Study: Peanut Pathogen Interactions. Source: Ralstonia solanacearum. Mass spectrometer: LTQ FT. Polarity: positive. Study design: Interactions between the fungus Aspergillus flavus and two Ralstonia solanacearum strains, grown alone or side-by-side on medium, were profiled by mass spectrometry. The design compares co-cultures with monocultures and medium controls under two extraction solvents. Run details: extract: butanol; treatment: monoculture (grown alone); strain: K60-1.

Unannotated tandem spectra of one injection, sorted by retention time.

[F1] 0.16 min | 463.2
vs [50-100%]: 241.0, 245.0 | s [20-50%]: 444.2, 445.2 | m [5-20%]: 185.1, 301.1, 337.2, 365.1, 373.1, 391.1, 416.3, 417.1, 418.2, 419.1, 427.2 | w [0-5%]: 181.0, 343.2, 389.1, 390.2, 401.2, 403.2, 405.1

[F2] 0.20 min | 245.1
vs [50-100%]: 217.1 | s [20-50%]: 227.2 | m [5-20%]: 145.1, 171.0, 173.1, 184.9, 187.2, 189.0, 202.7, 208.2, 226.3 | w [0-5%]: 84.8, 120.3, 183.1, 207.3, 215.0, 228.2, 230.3, 235.5

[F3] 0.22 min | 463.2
vs [50-100%]: 241.1, 245.0, 445.2 | s [20-50%]: 337.2, 365.2, 417.0, 444.4 | m [5-20%]: 305.2, 349.1, 373.0, 377.2, 390.3, 391.2, 395.0, 401.1, 403.0, 405.2, 416.2, 418.2, 419.1, 427.2, 434.4

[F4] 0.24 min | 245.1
vs [50-100%]: 217.1, 226.5 | s [20-50%]: 185.2, 201.0, 227.2 | m [5-20%]: 85.1, 85.9, 148.0, 149.1, 169.9, 174.2, 177.2, 182.0, 183.0, 186.9, 199.1 | w [0-5%]: 175.1

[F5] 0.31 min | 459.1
vs [50-100%]: 440.3, 441.2 | s [20-50%]: 387.0, 391.0, 399.1, 413.1, 415.1, 417.3 | m [5-20%]: 305.1, 346.2, 347.1, 368.3, 369.0, 371.1, 397.1, 398.3, 401.2, 412.3, 414.3, 423.1, 430.4, 442.1

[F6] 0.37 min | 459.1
vs [50-100%]: 441.1 | s [20-50%]: 391.0, 413.1, 440.1 | m [5-20%]: 241.0, 305.2, 309.0, 347.1, 369.0, 371.2, 386.3, 387.1, 397.1, 398.4, 399.1, 401.1, 412.3, 414.3, 415.1, 417.2, 423.2, 431.0

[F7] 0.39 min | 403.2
vs [50-100%]: 331.1, 385.1 | s [20-50%]: 345.1, 356.9, 359.1, 384.4 | m [5-20%]: 225.1, 241.1, 261.2, 267.1, 287.1, 289.1, 303.1, 305.1, 313.0, 335.0, 341.1, 343.0, 367.1, 375.0, 386.1, 388.0

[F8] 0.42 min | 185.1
vs [50-100%]: 112.0, 168.0 | s [20-50%]: 122.9, 140.1, 166.9 | m [5-20%]: 57.9, 96.9, 110.9, 112.9, 128.3, 149.3 | w [0-5%]: 69.0, 139.0, 156.7

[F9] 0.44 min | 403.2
vs [50-100%]: 331.1, 384.4, 385.2 | s [20-50%]: 345.0, 357.0, 359.0 | m [5-20%]: 127.9, 261.1, 267.1, 287.1, 313.0, 314.9, 334.9, 341.1, 343.1, 360.0, 367.1, 372.9, 375.0, 376.7, 387.0, 388.1

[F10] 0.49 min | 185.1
vs [50-100%]: 112.0, 123.0, 168.1 | s [20-50%]: 139.0, 166.9 | m [5-20%]: 70.9, 124.9, 139.9, 152.5 | w [0-5%]: 67.2, 71.7, 96.9, 99.0, 149.2

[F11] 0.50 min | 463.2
vs [50-100%]: 337.1, 445.1, 446.1 | s [20-50%]: 241.1, 391.2, 417.1, 418.1, 419.2 | m [5-20%]: 245.1, 305.1, 338.1, 349.1, 365.1, 375.2, 377.2, 389.1, 403.1, 405.2, 407.2, 420.1, 427.1, 463.2

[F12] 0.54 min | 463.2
vs [50-100%]: 445.1, 446.1 | s [20-50%]: 241.0, 245.0, 337.1, 417.1, 418.1, 419.2 | m [5-20%]: 349.1, 365.1, 373.0, 375.2, 377.2, 389.1, 391.1, 395.0, 403.1, 405.1, 406.0, 407.1, 420.2, 463.2

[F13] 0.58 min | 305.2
vs [50-100%]: 287.1 | m [5-20%]: 249.0, 261.1, 286.1 | w [0-5%]: 158.9, 161.0, 256.2

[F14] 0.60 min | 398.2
vs [50-100%]: 315.2, 380.2, 382.3, 383.3 | s [20-50%]: 313.2, 352.0, 354.3 | m [5-20%]: 210.1, 226.9, 278.2, 282.1, 308.3, 334.4, 338.2, 340.1, 353.5, 366.2, 369.5, 375.1, 379.0, 381.2, 387.7

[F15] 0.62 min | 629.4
vs [50-100%]: 508.3, 570.3, 610.5, 611.5 | s [20-50%]: 507.2, 509.3, 571.3 | m [5-20%]: 467.2, 481.3, 526.3, 556.8, 560.9, 566.2, 567.2, 568.2, 569.2, 583.0, 584.2, 585.2, 591.2, 592.4, 593.2

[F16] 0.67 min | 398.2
vs [50-100%]: 315.3, 383.3 | s [20-50%]: 313.2, 352.1, 380.2, 382.2 | m [5-20%]: 210.1, 308.1, 314.6, 330.1, 349.4, 354.2, 362.4, 369.6 | w [0-5%]: 285.2, 322.1, 336.2, 353.3, 371.2, 379.5, 380.9, 388.6

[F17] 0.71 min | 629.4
vs [50-100%]: 508.3, 570.3, 611.2 | s [20-50%]: 507.3, 509.2, 571.3, 592.3, 610.3 | m [5-20%]: 467.2, 539.1, 540.1, 541.2, 560.9, 566.3, 568.2, 569.2, 582.4, 583.1, 584.2, 585.2, 591.2, 593.2

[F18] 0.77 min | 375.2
vs [50-100%]: 331.1, 357.1 | s [20-50%]: 245.0, 261.1, 303.0, 314.2, 317.2, 329.0, 356.5 | m [5-20%]: 257.1, 275.0, 285.0, 287.0, 307.0, 313.1, 315.0, 318.2, 319.2, 333.0, 339.1, 347.0, 359.1

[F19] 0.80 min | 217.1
vs [50-100%]: 198.9 | s [20-50%]: 80.9, 144.0, 149.0, 170.8, 173.0, 174.7 | m [5-20%]: 80.2, 91.0, 94.9, 129.1, 145.1, 147.2, 153.1, 154.9, 157.1, 181.0, 199.6, 207.0 | w [0-5%]: 116.0, 130.9, 187.1

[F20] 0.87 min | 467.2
vs [50-100%]: 305.1, 449.2 | s [20-50%]: 245.1, 450.1 | m [5-20%]: 249.1, 303.0, 306.1, 376.9, 378.0, 395.1, 399.0, 405.1, 407.1, 409.2, 421.1, 422.0, 423.1, 424.1, 431.1, 435.2 | w [0-5%]: 347.1, 393.2

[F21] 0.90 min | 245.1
vs [50-100%]: 228.2, 237.2 | s [20-50%]: 217.4, 218.0, 227.2 | m [5-20%]: 100.1, 114.0, 122.2, 129.0, 132.9, 141.9, 173.7, 176.1, 186.1, 198.9, 200.0, 201.0, 202.2, 204.1, 214.6, 216.3, 229.1

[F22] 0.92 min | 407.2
vs [50-100%]: 349.2, 350.2 | m [5-20%]: 389.4, 390.2, 407.3 | w [0-5%]: 288.2, 305.1, 319.1, 334.3, 345.2, 346.3, 347.2, 348.1, 362.1, 363.2, 364.2, 372.1, 375.3, 379.8, 391.0

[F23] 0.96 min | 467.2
vs [50-100%]: 449.2 | s [20-50%]: 245.0, 305.1, 450.2 | m [5-20%]: 249.1, 306.1, 347.1, 377.1, 395.1, 399.0, 405.1, 407.1, 409.2, 421.1, 422.0, 423.2, 424.1, 435.2, 439.0 | w [0-5%]: 355.1, 393.2, 410.1

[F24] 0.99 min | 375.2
vs [50-100%]: 331.1, 357.1 | s [20-50%]: 261.2, 303.0, 314.3, 317.0, 318.1, 329.0, 356.4 | m [5-20%]: 217.1, 275.1, 285.0, 287.1, 291.2, 301.1, 306.8, 315.1, 333.1, 339.0, 347.1, 358.1, 359.2

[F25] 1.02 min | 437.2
vs [50-100%]: 303.2, 393.2, 419.2 | s [20-50%]: 218.9, 418.2 | m [5-20%]: 214.9, 261.1, 302.5, 305.2, 331.2, 349.2, 350.2, 363.3, 369.0, 375.2, 376.2, 377.2, 379.1, 391.0, 392.1, 394.3, 407.3

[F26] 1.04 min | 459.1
vs [50-100%]: 441.2 | s [20-50%]: 177.0, 265.0, 309.0, 371.2, 414.2, 415.2, 442.1 | m [5-20%]: 221.0, 241.0, 287.2, 305.2, 331.2, 352.9, 369.0, 383.2, 386.2, 387.1, 399.1, 413.1, 416.1, 417.2

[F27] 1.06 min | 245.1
vs [50-100%]: 237.1 | s [20-50%]: 218.0, 227.3, 228.2 | m [5-20%]: 140.0, 147.1, 171.2, 172.0, 177.8, 188.0, 199.9, 201.0, 201.9, 203.3, 217.1, 229.0 | w [0-5%]: 84.9, 106.0, 112.1, 118.8, 121.1, 168.0

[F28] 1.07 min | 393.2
vs [50-100%]: 349.1, 375.1 | m [5-20%]: 261.2, 303.0, 305.1, 320.2, 331.3, 335.0, 346.9, 374.5, 376.3 | w [0-5%]: 184.9, 231.1, 279.0, 281.3, 307.2, 319.2, 321.2, 325.0, 332.9, 361.0, 365.1

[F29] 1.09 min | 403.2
vs [50-100%]: 331.2, 386.2 | s [20-50%]: 264.2, 332.1, 358.0, 360.1, 385.4 | m [5-20%]: 140.1, 242.0, 287.2, 330.2, 336.0, 343.1, 344.1, 345.4, 346.2, 357.2, 361.0, 375.2, 376.1, 387.0, 395.2

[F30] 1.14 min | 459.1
vs [50-100%]: 414.1, 441.2, 442.1 | s [20-50%]: 177.1, 309.0, 371.1, 399.1, 413.1, 415.1, 416.0 | m [5-20%]: 220.9, 241.1, 265.2, 287.1, 305.1, 353.0, 369.0, 383.2, 386.2, 387.1, 391.0, 417.2

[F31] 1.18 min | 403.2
vs [50-100%]: 331.2, 386.2 | s [20-50%]: 140.1, 264.2, 332.1, 358.0, 360.1, 385.4 | m [5-20%]: 261.2, 287.1, 288.1, 336.0, 345.3, 346.1, 359.1, 361.0, 367.8, 375.1, 376.0, 387.1, 387.9, 394.5

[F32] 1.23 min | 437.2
vs [50-100%]: 303.2, 393.2, 419.2 | s [20-50%]: 219.0, 391.1, 418.3 | m [5-20%]: 214.9, 243.1, 261.1, 287.2, 305.1, 331.1, 349.2, 363.2, 365.1, 368.9, 375.1, 376.2, 377.1, 379.2, 394.3, 407.2

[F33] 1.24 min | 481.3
vs [50-100%]: 437.2, 463.2 | s [20-50%]: 462.2 | m [5-20%]: 259.0, 263.1, 305.1, 345.0, 349.1, 375.0, 391.3, 393.3, 394.3, 409.2, 412.8, 419.3, 420.3, 421.2, 423.3, 435.0, 436.2, 438.2, 464.2

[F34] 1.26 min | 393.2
vs [50-100%]: 349.2, 375.1 | m [5-20%]: 281.1, 305.2, 325.0, 331.1, 347.2, 376.3 | w [0-5%]: 231.0, 254.2, 261.2, 287.1, 293.1, 303.1, 319.1, 320.1, 321.1, 333.1, 335.0, 346.6, 365.2

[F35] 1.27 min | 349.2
vs [50-100%]: 331.1 | s [20-50%]: 305.0 | m [5-20%]: 272.9, 293.2, 303.0, 330.3 | w [0-5%]: 217.1, 240.0, 261.2, 277.2, 289.2, 291.1

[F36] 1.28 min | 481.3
vs [50-100%]: 437.2, 463.2 | s [20-50%]: 462.2 | m [5-20%]: 259.0, 263.1, 305.1, 331.1, 345.0, 349.2, 391.2, 393.2, 409.1, 413.0, 419.2, 420.2, 421.1, 422.6, 423.3, 435.1, 436.1, 438.2, 464.3

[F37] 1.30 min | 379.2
vs [50-100%]: 295.1, 304.1, 360.2, 361.1 | s [20-50%]: 294.1, 303.3 | m [5-20%]: 209.3, 210.1, 211.1, 217.1, 293.1, 302.1, 307.1, 320.1, 321.1, 333.0, 334.4, 335.1, 336.1, 347.3, 350.2, 351.1

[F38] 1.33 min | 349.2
vs [50-100%]: 331.1 | s [20-50%]: 305.1, 330.4 | m [5-20%]: 273.0, 303.0 | w [0-5%]: 159.0, 169.1, 186.9, 217.1, 227.1, 232.9, 240.0, 243.1, 249.2, 261.1, 275.1, 277.0, 281.0, 287.2, 288.8, 293.1, 313.1

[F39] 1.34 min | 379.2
vs [50-100%]: 295.1, 304.2, 360.2, 361.1 | s [20-50%]: 294.1, 303.2, 334.9, 347.3, 350.3 | m [5-20%]: 210.0, 211.1, 217.1, 293.2, 302.1, 306.9, 310.9, 320.1, 321.1, 332.3, 333.2, 336.2, 351.0

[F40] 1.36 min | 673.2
vs [50-100%]: 552.3, 614.3, 636.3, 654.4, 655.5 | s [20-50%]: 510.1, 585.3, 613.2, 615.3, 628.2, 629.2, 635.3, 637.3 | m [5-20%]: 375.2, 511.2, 551.3, 553.3, 584.2, 604.9, 626.0, 627.0, 653.8

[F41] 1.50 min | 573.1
vs [50-100%]: 554.3, 555.2 | s [20-50%]: 451.2, 474.2, 504.8, 527.0, 529.1 | m [5-20%]: 233.0, 349.1, 365.2, 375.2, 381.1, 453.0, 473.2, 484.2, 501.1, 512.6, 515.0, 526.1, 528.3, 536.3, 537.2

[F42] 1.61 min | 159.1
vs [50-100%]: 98.8 | s [20-50%]: 116.9 | m [5-20%]: 56.9, 90.9, 102.9 | w [0-5%]: 60.9

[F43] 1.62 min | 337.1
vs [50-100%]: 318.4, 319.2 | s [20-50%]: 265.0, 279.0, 291.1 | m [5-20%]: 194.1, 214.8, 224.0, 248.7, 264.0, 269.0, 274.3, 275.2, 276.6, 277.2, 281.0, 292.3, 293.0, 301.2, 304.1, 305.1, 308.9

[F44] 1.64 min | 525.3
vs [50-100%]: 307.0, 481.2, 507.1 | s [20-50%]: 303.0 | m [5-20%]: 261.1, 305.2, 321.1, 349.2, 363.2, 393.2, 419.1, 435.0, 437.3, 457.0, 463.2, 464.3, 467.2, 478.9, 482.2, 489.2 | w [0-5%]: 375.2, 389.0

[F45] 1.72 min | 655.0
vs [50-100%]: 636.3 | s [20-50%]: 608.8, 637.3 | m [5-20%]: 437.1, 565.1, 569.3, 583.2, 587.0, 595.3, 596.3, 597.2, 607.8, 610.3, 611.3, 622.5 | w [0-5%]: 435.4, 481.3, 518.8, 525.3, 535.2, 564.2, 581.1

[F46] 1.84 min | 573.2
vs [50-100%]: 554.2, 555.3 | s [20-50%]: 233.1, 451.1, 474.2, 504.9, 527.0, 528.3, 529.2 | m [5-20%]: 349.1, 365.2, 375.3, 381.0, 459.2, 482.2, 500.9, 504.2, 514.3, 515.1, 526.1, 537.1, 544.4

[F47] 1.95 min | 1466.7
vs [50-100%]: 1439.6 | s [20-50%]: 467.6, 1303.4, 1314.9, 1380.7, 1386.6, 1413.7, 1417.2, 1421.4, 1429.2, 1436.5, 1438.2, 1443.0, 1447.4, 1448.6 | m [5-20%]: 1334.1, 1398.7, 1406.8, 1412.7, 1426.5, 1444.3, 1467.0

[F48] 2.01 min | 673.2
vs [50-100%]: 614.4, 635.3, 636.3, 654.2, 655.3 | s [20-50%]: 375.2, 552.3, 584.2, 585.2, 615.4, 628.2, 629.3, 637.3 | m [5-20%]: 393.2, 510.2, 511.2, 551.3, 604.9, 613.5, 626.1, 627.1, 634.5

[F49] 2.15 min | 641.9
vs [50-100%]: 583.2, 623.3 | s [20-50%]: 584.3, 597.3, 605.3 | m [5-20%]: 393.2, 507.2, 521.3, 525.2, 539.4, 540.1, 551.1, 553.2, 569.2, 572.9, 581.1, 585.2, 594.8, 595.4, 596.6, 624.4, 641.5

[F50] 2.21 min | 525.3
vs [50-100%]: 307.1, 481.3, 507.2 | s [20-50%]: 303.1, 506.4 | m [5-20%]: 261.0, 305.1, 349.1, 375.3, 393.2, 419.2, 437.3, 457.0, 463.3, 464.3, 465.2, 467.1, 479.2, 480.5, 482.2, 489.0, 525.4

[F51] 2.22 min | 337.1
vs [50-100%]: 319.1 | s [20-50%]: 278.9, 291.1, 318.2 | m [5-20%]: 123.1, 194.1, 208.1, 246.9, 263.3, 264.2, 265.1, 269.0, 275.2, 277.1, 281.1, 290.4, 293.2, 305.1, 307.0, 308.9, 320.3, 336.9

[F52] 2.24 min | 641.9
vs [50-100%]: 583.2 | s [20-50%]: 597.3, 605.3, 623.2 | m [5-20%]: 393.2, 507.3, 521.3, 525.2, 539.4, 540.1, 553.2, 569.3, 572.3, 573.0, 579.3, 581.2, 584.3, 585.2, 595.2, 596.5, 609.1, 624.3

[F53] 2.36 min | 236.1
vs [50-100%]: 207.7, 217.9, 221.6, 227.0 | s [20-50%]: 136.0, 148.9, 179.1, 191.8, 199.5, 208.9 | m [5-20%]: 115.2, 155.0, 168.2, 173.1, 180.1, 190.0, 191.0, 192.8, 206.1, 210.0, 225.7, 236.1

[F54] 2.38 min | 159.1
vs [50-100%]: 98.9 | s [20-50%]: 116.9 | m [5-20%]: 56.8, 90.9, 102.9 | w [0-5%]: 60.9

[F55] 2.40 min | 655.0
vs [50-100%]: 636.4 | s [20-50%]: 637.3 | m [5-20%]: 435.2, 436.1, 437.2, 552.3, 569.3, 583.2, 585.9, 586.9, 592.2, 594.4, 595.3, 596.4, 597.3, 607.9, 609.0, 610.3, 611.2, 619.4, 622.3, 635.8

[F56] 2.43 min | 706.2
vs [50-100%]: 463.3, 507.2, 547.2, 661.3, 663.4, 687.3, 688.3 | s [20-50%]: 419.2, 503.2, 548.3, 591.3, 617.3, 631.4, 662.3, 664.5 | m [5-20%]: 393.2, 437.3, 451.1, 505.3, 563.3, 645.4, 669.4

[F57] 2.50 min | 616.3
vs [50-100%]: 597.2, 598.2 | s [20-50%]: 375.2, 437.2, 543.2, 569.2, 571.2 | m [5-20%]: 349.2, 393.1, 415.1, 419.2, 453.1, 459.2, 501.2, 525.2, 527.2, 547.1, 557.2, 570.2, 572.2, 579.3, 599.2

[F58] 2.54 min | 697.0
vs [50-100%]: 679.4 | m [5-20%]: 419.2, 479.3, 508.3, 653.3, 678.3 | w [0-5%]: 481.2, 507.3, 509.2, 525.3, 552.3, 595.3, 609.4, 636.4, 639.4, 652.3, 664.4, 665.3

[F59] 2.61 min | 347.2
vs [50-100%]: 261.2, 303.2, 329.0 | s [20-50%]: 275.0, 287.2 | m [5-20%]: 140.1, 159.0, 185.0, 217.1, 257.1, 259.1, 273.0, 278.9, 289.2, 300.9, 317.0, 319.0, 330.2 | w [0-5%]: 243.1, 291.2, 315.1, 337.8

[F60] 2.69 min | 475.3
vs [50-100%]: 362.2, 457.4 | s [20-50%]: 458.4 | m [5-20%]: 249.1, 344.2, 361.4, 363.2, 376.2, 394.9, 406.8, 428.9, 431.1, 439.2, 456.6 | w [0-5%]: 256.9, 305.2, 317.2, 331.1, 380.3, 387.1, 415.2, 475.4

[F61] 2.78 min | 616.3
vs [50-100%]: 571.2, 597.2 | s [20-50%]: 543.3, 579.3, 598.3 | m [5-20%]: 331.2, 349.3, 375.2, 393.2, 415.3, 419.3, 437.2, 453.2, 459.3, 527.3, 529.3, 553.3, 555.2, 557.3, 569.2, 570.1, 572.2

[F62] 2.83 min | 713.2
vs [50-100%]: 680.4 | s [20-50%]: 463.2, 694.4, 695.3 | m [5-20%]: 287.2, 331.2, 375.3, 419.3, 435.2, 479.3, 507.3, 596.4, 601.3, 625.4, 641.4, 653.4, 655.3, 667.4, 668.3, 669.3, 677.4, 681.3

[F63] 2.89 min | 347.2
vs [50-100%]: 261.1, 274.9, 303.1, 328.9 | s [20-50%]: 140.1, 287.2, 301.1 | m [5-20%]: 159.0, 184.9, 208.2, 215.1, 243.1, 257.1, 259.0, 273.0, 278.9, 289.0, 291.1, 315.1, 317.1, 319.2, 330.2
